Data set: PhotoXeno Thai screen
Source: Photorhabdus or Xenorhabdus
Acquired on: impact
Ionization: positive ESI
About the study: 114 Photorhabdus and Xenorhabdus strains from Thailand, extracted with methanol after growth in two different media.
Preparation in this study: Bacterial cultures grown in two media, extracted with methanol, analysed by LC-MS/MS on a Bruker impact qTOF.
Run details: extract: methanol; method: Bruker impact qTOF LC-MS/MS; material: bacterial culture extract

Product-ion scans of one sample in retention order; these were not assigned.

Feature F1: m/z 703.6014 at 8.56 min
99.0794=21
102.0663=40
117.0902=25
124.0798=52
133.0851=100
144.0766=17
146.0937=35
155.0985=27
157.1221=18
166.0897=24
168.1070=18
177.1120=67
199.1258=21
221.1381=31

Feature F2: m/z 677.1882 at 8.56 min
99.0793=15
102.0663=39
117.0904=23
124.0799=45
133.0853=100
144.0765=18
146.0932=28
155.0986=20
166.0901=18
168.1069=21
177.1122=60
188.1033=15
199.1250=18
221.1384=24

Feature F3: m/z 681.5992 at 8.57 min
102.0665=51
117.0902=12
124.0798=51
131.0692=8
133.0852=100
144.0762=29
146.0933=35
155.0989=12
166.0903=20
168.1067=10
177.1125=36
188.1029=13
210.1172=8
221.1383=9

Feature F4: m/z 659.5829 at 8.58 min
99.0791=9
102.0663=58
115.0742=8
117.0905=14
124.0797=52
133.0854=100
144.0764=20
146.0934=30
155.0985=13
166.0897=16
168.1070=10
177.1120=34
188.1034=11
221.1382=10

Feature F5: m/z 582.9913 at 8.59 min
99.0795=7
102.0664=82
117.0904=11
124.0799=65
131.0698=8
133.0854=100
144.0762=19
146.0933=32
155.0989=15
166.0894=14
168.1070=12
177.1121=39
188.1028=8
221.1385=8

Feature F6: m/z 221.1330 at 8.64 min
105.0325=100
105.0687=50
115.0745=29
118.0643=28
121.0287=51
121.0769=32
129.0713=30
134.9548=31
140.0707=35
143.0733=27
149.0224=97
154.9458=36
191.0860=90
200.0729=32

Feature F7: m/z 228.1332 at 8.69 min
115.0532=100
117.0692=98
120.0708=21
128.0614=17
129.0696=47
133.0768=17
135.0911=45
144.0802=47
146.0943=28
156.0807=27
170.0979=17
198.0913=21
200.1084=41
225.1435=18

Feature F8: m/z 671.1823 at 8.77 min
99.0793=18
102.0663=36
117.0901=26
124.0799=48
133.0853=100
144.0764=22
146.0931=35
155.0984=25
157.1219=16
166.0900=21
168.1069=20
177.1122=63
199.1250=16
221.1384=25

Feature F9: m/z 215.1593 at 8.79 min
100.0750=27
121.0751=32
122.0587=34
124.0764=31
128.0613=100
129.0696=55
134.9585=45
138.0897=48
138.1270=38
144.0798=28
155.0600=30
166.1242=54
196.0737=29
213.1398=85

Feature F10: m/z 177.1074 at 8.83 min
98.9728=20
101.0013=87
104.0474=22
110.0599=39
115.0534=56
117.0668=45
121.0867=32
128.0618=100
130.0646=31
132.0415=37
132.0798=34
134.0612=29
162.0915=37
163.0841=21

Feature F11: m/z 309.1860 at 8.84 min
100.0735=52
105.0681=90
117.0564=44
128.0621=40
129.0690=100
130.0665=49
136.9738=71
146.0946=87
147.0789=98
162.0916=47
163.0987=83
167.0582=49
212.1067=63
292.0797=49

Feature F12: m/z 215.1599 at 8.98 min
103.0528=15
115.0528=14
129.0728=7
141.0690=8
143.0825=8
154.0720=7
167.0733=17
168.0807=7
169.0860=7
180.0795=10
184.0358=22
212.0537=100
213.0558=22
213.1388=11
